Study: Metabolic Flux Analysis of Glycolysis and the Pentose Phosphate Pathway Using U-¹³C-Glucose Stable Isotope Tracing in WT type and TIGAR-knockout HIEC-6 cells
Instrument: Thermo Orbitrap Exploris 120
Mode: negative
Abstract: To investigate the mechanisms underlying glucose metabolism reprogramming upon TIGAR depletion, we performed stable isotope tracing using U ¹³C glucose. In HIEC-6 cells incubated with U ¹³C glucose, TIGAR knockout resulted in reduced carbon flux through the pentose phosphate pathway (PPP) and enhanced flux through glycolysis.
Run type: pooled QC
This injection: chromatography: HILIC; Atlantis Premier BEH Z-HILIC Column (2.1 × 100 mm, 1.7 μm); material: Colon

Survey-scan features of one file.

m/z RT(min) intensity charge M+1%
156.019 2.29 3.7e4 - -
99.994 2.29 3.5e4 - -
123.031 2.29 3.4e4 - -
150.018 2.29 3.1e4 - -
145.016 2.29 3.0e4 - -
90.924 2.29 2.5e4 - -
70.030 2.29 2.4e4 - -
143.984 2.29 2.3e4 - -
132.031 2.29 2.1e4 - -
104.013 2.29 2.5e5 1 5
89.024 2.29 2.2e5 1 8
112.015 2.29 1.9e5 - -
134.047 2.29 1.7e5 - -
108.032 2.29 1.3e5 - -
88.040 2.29 9.3e4 - -
133.027 2.29 7.3e4 - -
145.039 2.29 5.5e4 - -
145.123 2.29 3.6e4 - -
95.036 2.29 3.5e4 - -
127.989 2.29 3.2e4 - -
148.026 2.29 2.6e4 - -
107.036 2.29 2.2e4 - -
155.024 2.29 2.1e4 - -
140.986 2.30 1.0e5 - -
94.018 2.30 2.9e4 - -
89.926 2.30 2.1e4 - -
129.056 2.31 8.1e4 - -
98.025 2.31 7.3e4 - -
73.029 2.31 1.9e5 - -
100.004 2.31 3.2e4 - -
83.025 2.33 7.4e4 - -
112.052 2.34 1.7e5 - -
159.939 2.34 2.0e4 - -
114.934 2.35 1.2e5 - -
99.926 2.35 1.1e5 - -
83.025 2.36 7.6e4 - -
80.917 2.36 4.9e4 - -
73.029 2.36 1.5e5 - -
155.046 2.36 2.0e4 - -
135.043 2.37 1.8e5 - -
87.045 2.37 5.0e4 - -
74.025 2.37 4.7e4 - -
116.972 2.37 2.5e4 - -
111.056 2.37 2.0e4 - -
121.016 2.38 1.6e5 - -
116.072 2.38 6.0e4 - -
146.863 2.38 3.1e4 - -
112.052 2.39 1.7e5 - -
83.025 2.39 7.7e4 - -
117.056 2.39 6.7e4 1 5
129.056 2.39 5.3e4 - -
144.866 2.39 4.9e4 - -
98.025 2.39 5.0e4 - -
148.921 2.42 4.0e4 - -
132.868 2.42 3.2e4 - -
115.921 2.43 2.3e5 - -
73.029 2.43 1.7e5 - -
104.931 2.43 3.1e4 - -
149.919 2.43 2.3e4 - -
89.024 2.44 2.2e5 - -
114.934 2.44 1.4e5 - -
131.071 2.44 5.8e4 - -
125.875 2.45 1.1e5 - -
98.025 2.45 5.7e4 - -
124.877 2.45 2.2e4 - -
109.016 2.45 1.7e5 - -
101.061 2.45 1.4e5 - -
112.986 2.45 9.6e4 - -
137.892 2.45 8.0e4 - -
123.902 2.45 5.7e4 - -
127.872 2.45 4.0e4 - -
145.051 2.45 2.2e4 - -
82.028 2.46 8.9e4 - -
126.031 2.46 5.4e4 - -
156.084 2.46 3.7e4 - -
75.009 2.46 3.6e4 - -
125.900 2.46 3.3e4 - -
90.924 2.46 2.9e4 - -
142.016 2.46 2.6e4 - -
125.011 2.46 2.6e4 - -
104.013 2.47 2.2e5 1 4
99.926 2.47 1.9e5 - -
112.015 2.47 1.9e5 - -
134.047 2.47 1.8e5 - -
106.028 2.47 9.8e4 - -
132.924 2.47 6.5e4 - -
94.024 2.47 6.1e4 - -
78.919 2.47 5.8e4 - -
133.040 2.47 5.4e4 - -
98.939 2.47 4.2e4 - -
78.959 2.47 3.8e4 - -
95.036 2.47 3.7e4 - -
102.932 2.47 3.6e4 - -
145.016 2.47 3.4e4 - -
82.017 2.47 2.7e4 - -
120.037 2.47 2.4e4 - -
148.039 2.47 2.3e4 - -
133.012 2.47 2.2e4 - -
91.018 2.47 1.9e4 - -
119.024 2.47 2.3e5 1 8
135.895 2.47 2.3e5 1 10
114.934 2.47 2.1e5 - -
157.036 2.47 1.5e5 - -
79.018 2.47 1.3e5 - -
101.934 2.47 1.1e5 - -
90.010 2.47 1.0e5 - -
88.040 2.47 9.3e4 - -
114.031 2.47 8.3e4 - -
122.035 2.47 8.0e4 - -
97.004 2.47 7.6e4 - -
145.039 2.47 6.0e4 - -
113.926 2.47 5.3e4 - -
131.024 2.47 5.2e4 - -
148.050 2.47 4.6e4 - -
83.012 2.47 3.1e4 - -
127.989 2.47 2.9e4 - -
76.970 2.47 2.8e4 - -
97.039 2.47 2.8e4 - -
99.994 2.47 2.8e4 - -
150.018 2.47 2.7e4 - -
155.024 2.47 2.5e4 - -
94.016 2.47 2.4e4 - -
138.890 2.47 2.3e4 - -
127.077 2.47 2.3e4 - -
138.042 2.47 1.9e4 - -
89.024 2.48 2.5e5 - -
108.032 2.48 1.3e5 - -
147.019 2.48 1.2e5 - -
122.976 2.48 8.6e4 - -
129.056 2.48 6.5e4 - -
80.917 2.48 6.3e4 - -
122.023 2.48 5.3e4 - -
156.019 2.48 3.5e4 - -
110.036 2.48 3.1e4 - -
145.035 2.48 2.4e4 - -
76.007 2.48 2.1e4 - -
119.017 2.49 1.2e5 - -
132.900 2.49 1.1e5 - -
107.024 2.49 8.7e4 - -
74.025 2.49 5.9e4 - -
123.031 2.49 3.7e4 - -
122.019 2.49 2.0e4 - -
111.020 2.49 1.3e5 - -
120.034 2.49 5.2e4 - -
144.046 2.49 3.6e4 - -
94.018 2.49 2.6e4 - -
120.038 2.49 2.6e4 - -
79.018 2.50 9.9e4 - -
103.018 2.50 5.2e4 - -
116.921 2.50 4.4e4 - -
112.052 2.51 1.7e5 - -
119.947 2.51 7.3e4 - -
134.047 2.52 1.5e5 - -
114.934 2.52 1.2e5 - -
71.014 2.52 7.0e4 - -
73.029 2.52 1.7e5 - -
79.018 2.52 8.0e4 - -
83.025 2.52 7.9e4 - -
144.866 2.52 3.4e4 - -
146.863 2.52 2.2e4 - -
114.949 2.53 8.8e4 - -
112.999 2.53 6.8e4 - -
102.020 2.53 5.7e4 - -
101.061 2.55 1.1e5 - -
128.902 2.55 2.1e4 - -
146.046 2.56 2.0e5 1 6
102.020 2.56 1.5e5 - -
115.921 2.57 2.0e5 - -
112.986 2.57 1.4e5 1 3
111.020 2.57 9.6e4 - -
122.976 2.57 7.5e4 - -
74.025 2.57 5.5e4 - -
126.031 2.57 4.9e4 - -
147.068 2.57 4.7e4 1 7
115.051 2.57 2.2e4 - -
125.072 2.57 2.2e4 - -
125.036 2.57 2.1e4 - -
116.035 2.58 4.2e4 - -
143.046 2.58 4.1e4 - -
145.051 2.58 2.5e4 - -
111.020 2.58 8.2e4 - -
119.947 2.60 8.0e4 - -
80.917 2.60 5.1e4 - -
112.052 2.61 1.7e5 - -
92.928 2.61 3.1e4 - -
84.991 2.62 1.4e5 - -
137.892 2.62 5.4e4 - -
92.025 2.62 4.1e4 - -
96.020 2.63 1.7e5 - -
121.016 2.63 1.5e5 - -
119.947 2.63 8.2e4 - -
143.916 2.63 6.2e4 - -
144.866 2.63 5.9e4 - -
94.925 2.64 2.2e4 - -
114.934 2.64 1.1e5 - -
116.035 2.64 5.3e4 - -
116.972 2.64 2.9e4 - -
130.082 2.64 2.2e4 - -
88.040 2.65 8.2e4 - -
135.043 2.66 1.7e5 - -
99.926 2.66 1.2e5 - -
80.917 2.66 5.1e4 - -
112.015 2.67 8.3e4 - -
135.895 2.68 2.2e5 - -
114.934 2.68 1.3e5 - -
120.020 2.68 5.2e4 - -
131.035 2.68 2.3e4 - -
130.094 2.68 2.0e4 - -
101.024 2.68 1.2e5 1 6
114.949 2.68 9.2e4 - -
71.014 2.68 6.5e4 - -
138.890 2.68 2.2e4 - -
128.035 2.69 2.4e5 - -
96.020 2.69 2.3e5 - -
84.991 2.69 1.8e5 - -
99.926 2.69 1.6e5 - -
104.013 2.69 1.1e5 - -
101.024 2.69 1.0e5 1 7
132.012 2.69 8.1e4 - -
78.919 2.69 5.7e4 - -
122.035 2.69 3.8e4 - -
149.043 2.69 2.8e4 - -
133.051 2.69 2.6e4 - -
102.020 2.69 2.6e4 - -
102.932 2.69 2.3e4 - -
121.016 2.70 2.0e5 - -
118.016 2.70 1.6e5 - -
114.934 2.70 1.4e5 - -
101.934 2.70 8.3e4 - -
94.981 2.70 6.0e4 - -
132.923 2.70 4.6e4 - -
98.025 2.70 4.2e4 - -
123.902 2.70 4.2e4 - -
98.939 2.70 3.4e4 - -
146.046 2.70 2.5e4 - -
118.927 2.70 7.4e4 - -
120.020 2.70 6.2e4 1 8
132.868 2.70 4.7e4 - -
134.865 2.70 3.4e4 - -
113.926 2.70 3.0e4 - -
117.056 2.70 2.4e4 - -
111.020 2.71 9.6e4 - -
112.922 2.71 6.2e4 - -
112.999 2.72 6.7e4 - -
137.987 2.73 7.6e4 - -
141.924 2.73 6.1e4 - -
156.945 2.73 5.2e4 - -
74.025 2.73 5.0e4 - -
114.949 2.74 8.6e4 - -
88.040 2.75 1.5e5 - -
118.016 2.75 1.3e5 - -
112.986 2.75 1.3e5 - -
112.052 2.76 1.6e5 - -
115.021 2.76 3.7e4 - -
92.034 2.76 1.8e5 - -
80.917 2.76 1.4e5 - -
130.051 2.76 1.3e5 - -
103.040 2.76 8.1e4 - -
84.991 2.77 2.5e5 - -
114.024 2.77 6.1e4 - -
133.031 2.78 3.7e4 - -
146.082 2.78 3.6e4 - -
120.034 2.79 6.2e4 - -
114.025 2.80 8.6e4 - -
131.024 2.80 5.5e4 - -
148.980 2.80 4.2e4 - -
101.934 2.80 2.7e4 - -
136.878 2.80 2.1e4 - -
144.032 2.81 2.2e5 1 7
115.921 2.81 1.4e5 - -
158.035 2.81 3.5e4 - -
94.016 2.81 3.0e4 - -
138.875 2.81 2.6e4 - -
125.011 2.81 2.1e4 - -
104.013 2.81 2.4e5 - -
121.035 2.81 1.8e5 - -
108.032 2.81 1.4e5 - -
147.019 2.81 1.3e5 - -
112.999 2.81 1.2e5 - -
122.035 2.81 7.7e4 - -
107.013 2.81 7.3e4 - -
103.018 2.81 6.6e4 - -
134.023 2.81 4.9e4 - -
111.031 2.81 4.6e4 - -
109.016 2.82 2.3e5 - -
119.024 2.82 2.1e5 - -
112.015 2.82 1.8e5 - -
134.047 2.82 1.7e5 - -
134.011 2.82 1.3e5 - -
120.021 2.82 1.1e5 - -
82.028 2.82 1.0e5 - -
145.039 2.82 6.1e4 - -
156.019 2.82 3.8e4 - -
72.993 2.82 3.7e4 - -
142.016 2.82 3.3e4 - -
123.031 2.82 3.2e4 - -
138.030 2.82 3.0e4 - -
90.933 2.82 2.8e4 - -
153.032 2.82 2.0e4 - -
107.024 2.83 9.1e4 - -
94.005 2.83 4.1e4 - -
89.926 2.83 3.5e4 - -
145.016 2.83 3.4e4 - -
99.994 2.83 3.3e4 - -
149.023 2.83 2.8e4 - -
99.926 2.83 1.9e5 - -
106.028 2.83 9.1e4 - -
122.023 2.83 5.7e4 - -
119.036 2.83 5.6e4 - -
148.039 2.83 2.2e4 - -
79.018 2.84 1.2e5 - -
146.983 2.84 9.4e4 - -
94.024 2.84 6.0e4 - -
157.039 2.84 5.7e4 - -
126.031 2.84 5.3e4 - -
145.123 2.84 2.9e4 - -
127.989 2.84 2.9e4 - -
94.018 2.84 2.5e4 - -
148.991 2.84 2.0e4 - -
150.018 2.85 2.9e4 - -
111.045 2.85 3.0e4 - -
127.001 2.85 2.0e4 - -
129.017 2.85 2.0e4 - -
73.029 2.87 2.2e5 - -
83.025 2.87 1.0e5 - -
84.991 2.88 2.6e5 - -
103.040 2.88 1.2e5 - -
120.034 2.88 5.7e4 - -
87.009 2.89 1.5e5 - -
112.052 2.90 1.5e5 - -
134.047 2.90 1.5e5 - -
91.029 2.90 1.3e5 - -
124.991 2.90 5.9e4 - -
74.025 2.90 5.4e4 - -
101.024 2.90 4.0e4 - -
126.905 2.90 4.0e4 - -
78.919 2.90 7.7e4 - -
85.029 2.90 7.1e4 - -
92.034 2.91 2.2e5 - -
112.986 2.91 1.1e5 - -
79.018 2.91 6.6e4 - -
86.000 2.91 4.9e4 - -
111.020 2.92 9.7e4 - -
113.024 2.92 5.0e4 - -
120.035 2.92 4.1e4 - -
71.014 2.92 1.4e5 - -
134.047 2.93 1.5e5 - -
99.926 2.93 1.3e5 - -
88.040 2.94 8.6e4 - -
98.949 2.95 6.1e4 - -
116.035 2.95 5.7e4 - -
116.934 2.95 2.1e4 - -
112.986 2.95 1.2e5 - -
112.052 2.96 1.6e5 - -
101.061 2.97 8.3e4 - -
117.056 2.97 2.1e4 - -
83.025 2.98 8.4e4 - -
74.025 2.98 6.5e4 - -
98.025 2.98 3.8e4 - -
117.075 2.98 3.6e4 - -
118.918 2.98 2.7e4 - -
112.986 2.99 1.2e5 - -
115.921 3.00 9.2e4 - -
122.034 3.00 3.7e4 - -
92.034 3.01 1.1e5 - -
78.959 3.01 3.7e4 - -
84.991 3.02 2.2e5 - -
128.035 3.02 2.1e5 - -
109.016 3.02 1.5e5 - -
144.067 3.02 1.0e5 - -
112.922 3.02 6.8e4 - -
126.031 3.02 5.1e4 - -
122.035 3.03 6.4e4 - -
94.981 3.03 6.3e4 - -
102.056 3.03 5.4e4 - -
86.025 3.03 5.4e4 - -
98.025 3.03 5.2e4 - -
103.018 3.03 3.6e4 - -
112.015 3.03 1.4e5 - -
74.025 3.03 1.1e5 - -
141.980 3.03 3.1e4 - -
123.031 3.03 2.2e4 - -
119.017 3.04 1.2e5 - -
146.046 3.04 1.0e5 - -
118.927 3.04 8.8e4 - -
129.056 3.04 7.2e4 - -
101.934 3.04 4.3e4 - -
138.988 3.04 2.3e4 - -
113.926 3.04 2.0e4 - -
84.991 3.05 2.4e5 - -
104.013 3.05 1.7e5 - -
109.016 3.05 1.6e5 - -
79.018 3.05 9.0e4 - -
119.947 3.05 7.1e4 - -
131.071 3.05 3.8e4 - -
132.924 3.05 2.8e4 - -
120.026 3.05 2.6e4 - -
90.924 3.05 2.2e4 - -
118.051 3.05 2.1e4 - -
99.926 3.05 1.4e5 - -
